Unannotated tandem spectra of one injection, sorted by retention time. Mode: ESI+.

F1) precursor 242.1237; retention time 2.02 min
strong (>30%): 224.2456 142.1433 225.1313
medium (5-30%): 186.0612 182.1310
weak (<5%): 174.1122

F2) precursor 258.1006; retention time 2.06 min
strong (>30%): 258.0975
weak (<5%): 158.1255 182.9541 132.9961 221.1731

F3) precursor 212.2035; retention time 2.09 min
strong (>30%): 179.1996 194.2284 195.2191 124.1489
medium (5-30%): 141.0917

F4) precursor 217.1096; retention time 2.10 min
strong (>30%): 199.2018 155.0329 173.0907
medium (5-30%): 143.1527 111.1414 158.0739 141.0806 175.9836
weak (<5%): 146.1011

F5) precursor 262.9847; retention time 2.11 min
strong (>30%): 245.2511 104.9713
medium (5-30%): 149.1819 219.1021 217.2604 205.0755 200.2254 246.2385 129.0248
weak (<5%): 206.1739

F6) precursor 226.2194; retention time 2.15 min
strong (>30%): 167.1656 208.2449 209.2219 86.1214 140.0665 155.1463
medium (5-30%): 152.1965 166.1883 99.0453 142.1166 154.0488
weak (<5%): 100.0829

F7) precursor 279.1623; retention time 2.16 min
strong (>30%): 205.0284 223.1269 149.1499 261.2997 220.9890
medium (5-30%): 262.2386 243.2432 252.1163 192.1884 126.0301 167.0034 57.0703
weak (<5%): 131.0598

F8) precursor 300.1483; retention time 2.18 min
strong (>30%): 283.2849 268.3095
medium (5-30%): 269.3040 265.1401 243.2827 185.9825 216.1502 125.1048 240.1649 239.0109 241.1164 254.1794 189.1745 83.1141 199.0320
weak (<5%): 90.1276 172.1606 232.2629

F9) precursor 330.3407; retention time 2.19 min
strong (>30%): 330.3379
weak (<5%): 145.1044 186.0578 312.3290 97.0577 197.0576 161.9050 100.0165

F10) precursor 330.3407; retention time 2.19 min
strong (>30%): 77.0105 269.2935 254.3117 204.9511 255.1566
medium (5-30%): 261.2459 252.1131 224.0178 253.0622 248.1190 119.0257 214.9937 117.1275 164.2018 128.8407 177.0748 82.0538 215.9215 213.0977

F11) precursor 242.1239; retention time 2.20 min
strong (>30%): 225.1809 224.2155
medium (5-30%): 214.1570 88.0681 186.2123 207.2371 183.0447 152.0959
weak (<5%): 142.1738 164.1743 195.1020

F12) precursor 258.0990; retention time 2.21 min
strong (>30%): 258.0980
weak (<5%): 96.0600 94.9915

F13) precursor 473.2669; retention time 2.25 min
strong (>30%): 456.2294 455.5229
medium (5-30%): 464.7495 357.1755 438.3506 415.2004 351.1065 454.7765 243.0841 255.0818 385.2113 283.2743
weak (<5%): 331.3048 366.3694 350.1052 435.7691 154.8635 131.0714 173.1101 177.9237 287.2055 328.3921 434.8555 440.9384 265.2715 221.1491

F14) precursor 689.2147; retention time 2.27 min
strong (>30%): 527.2332 509.2498 671.2937 347.2741 372.1020 629.2927 672.1992 573.1475
medium (5-30%): 627.5883 358.2747 365.2514 342.8870 631.0335 273.7097 665.8105 655.7176 476.8706 333.2560 455.3459 287.2630 318.7505 543.6333 644.4755 345.2870 609.1009 575.3982 654.5716
weak (<5%): 398.8660 184.0536 570.9553 581.4385 434.3045 215.0896 329.2857 534.9330 631.9549

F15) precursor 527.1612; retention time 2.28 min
strong (>30%): 516.2306 509.4958 492.7529 365.1756
medium (5-30%): 347.2026 508.3400 515.0817 491.7843 512.1248 408.3871 428.0257 354.9927 342.2946 432.4147 502.4481 393.4093 470.7246 377.4479 517.8618 133.1499 491.0671 276.0617 427.4213 469.2472 501.0429 437.4235 344.1692
weak (<5%): 289.2512 195.1216 325.2226 357.3398 366.1455 380.8257 293.3197 467.2723 215.1841

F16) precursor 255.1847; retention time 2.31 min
strong (>30%): 237.1915
medium (5-30%): 153.2000 195.1533 119.1036 199.0553 138.1173 209.1681 213.2397 155.0958 196.9627 156.1862 141.0187 201.1970 171.1316 220.2440
weak (<5%): 196.1915 135.1188 83.0120 67.0923 126.0955

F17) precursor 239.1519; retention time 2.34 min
strong (>30%): 133.0555 177.1380
medium (5-30%): 195.1947 221.1287 151.1235
weak (<5%): 203.2263

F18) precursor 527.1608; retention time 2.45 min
strong (>30%): 516.3743 509.6681 515.5074
medium (5-30%): 467.1946 508.4674 510.4824 365.1344 507.2881 368.2777 486.5507 271.0009 409.3673 482.3588 453.3010 497.2733 347.1751 501.8073 420.8198 318.0057 491.4611 492.8949 468.7821
weak (<5%): 404.4744 165.9661 496.3926 287.2638 407.0183 380.9612 377.0201 339.3493 201.0788 492.2469 132.9935 483.1485 418.2747 233.0849

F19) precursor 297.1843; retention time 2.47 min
strong (>30%): 279.2143
medium (5-30%): 251.2235 261.2667 103.0644 211.1700 191.1606 223.1624 265.3322 280.2112 133.0757 177.1801 233.2726 281.0514 222.2450 201.1163 89.0352 209.2321 239.1497 227.0176
weak (<5%): 254.2838 247.1801 131.0956 185.1303 243.2919 95.0481 269.2561 210.0892

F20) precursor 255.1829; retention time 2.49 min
strong (>30%): 237.2639 155.1097 113.1000
medium (5-30%): 186.9324 209.2386 182.2094 137.1382 199.2200 235.1792 124.0721 123.0761 111.0540 185.1718 173.1246 181.2094 207.0873 109.1216
weak (<5%): 228.1997

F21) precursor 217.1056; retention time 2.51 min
strong (>30%): 199.1496 173.1400 155.0722
medium (5-30%): 149.1756 189.0526
weak (<5%): 175.2005 157.1377 115.0985 159.1831 171.1009 155.9191 143.0533

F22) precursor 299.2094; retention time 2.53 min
strong (>30%): 198.1884
medium (5-30%): 155.1773 256.1644 281.2654 184.2283 268.3082 199.2422 239.2738 217.0723
weak (<5%): 135.0040 136.1393 264.2299 246.1631 238.2621 113.0927 243.1469 227.1905

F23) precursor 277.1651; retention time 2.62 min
strong (>30%): 259.1990 221.0969 203.1382 231.2180
medium (5-30%): 107.1219 219.1619 157.2028 260.1961 165.1810 179.1671 215.2621 167.1212 74.0869
weak (<5%): 199.0534

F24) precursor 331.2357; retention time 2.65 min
strong (>30%): 185.1627
medium (5-30%): 199.2026 256.2835 187.1958
weak (<5%): 313.3440

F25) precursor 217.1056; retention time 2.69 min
strong (>30%): 199.0767 173.0950 155.0800 111.0891
medium (5-30%): 121.0797 83.0555 148.1174 189.1092
weak (<5%): 200.2026 84.0963 59.0718 175.9911

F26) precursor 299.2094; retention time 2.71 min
strong (>30%): 198.2205
medium (5-30%): 256.2303 155.0907 267.2316 217.1222 255.1188 281.3020
weak (<5%): 136.1013 184.1897

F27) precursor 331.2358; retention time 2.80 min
strong (>30%): 185.1084
medium (5-30%): 199.1840 187.0984 256.2722
weak (<5%): 110.1342 313.1878

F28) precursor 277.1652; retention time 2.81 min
strong (>30%): 245.1411 221.2349 203.0871 219.2747 217.2345 218.1924 195.0997 124.1658 259.3070
medium (5-30%): 88.9668 201.1986 181.0109 172.1895 175.2014 153.1577
weak (<5%): 151.1003

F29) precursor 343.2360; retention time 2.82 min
strong (>30%): 201.1609 199.1454 116.0711 282.2444
medium (5-30%): 343.2362
weak (<5%): 130.0869 100.0202 299.8250 225.0342 170.8020 276.3000 155.8731 291.7341 253.9003

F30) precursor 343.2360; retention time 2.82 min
strong (>30%): 201.2112
medium (5-30%): 282.3365 199.2023
weak (<5%): 116.1224 268.2839 315.2682 284.2539 283.3251 197.1111

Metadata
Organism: Homo sapiens
Acquired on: LTQ Orbitrap Velos
Treatment: viral protein orf7b plasmid
Time: 48 h
Strain: HEK293T
Material: cells
Title: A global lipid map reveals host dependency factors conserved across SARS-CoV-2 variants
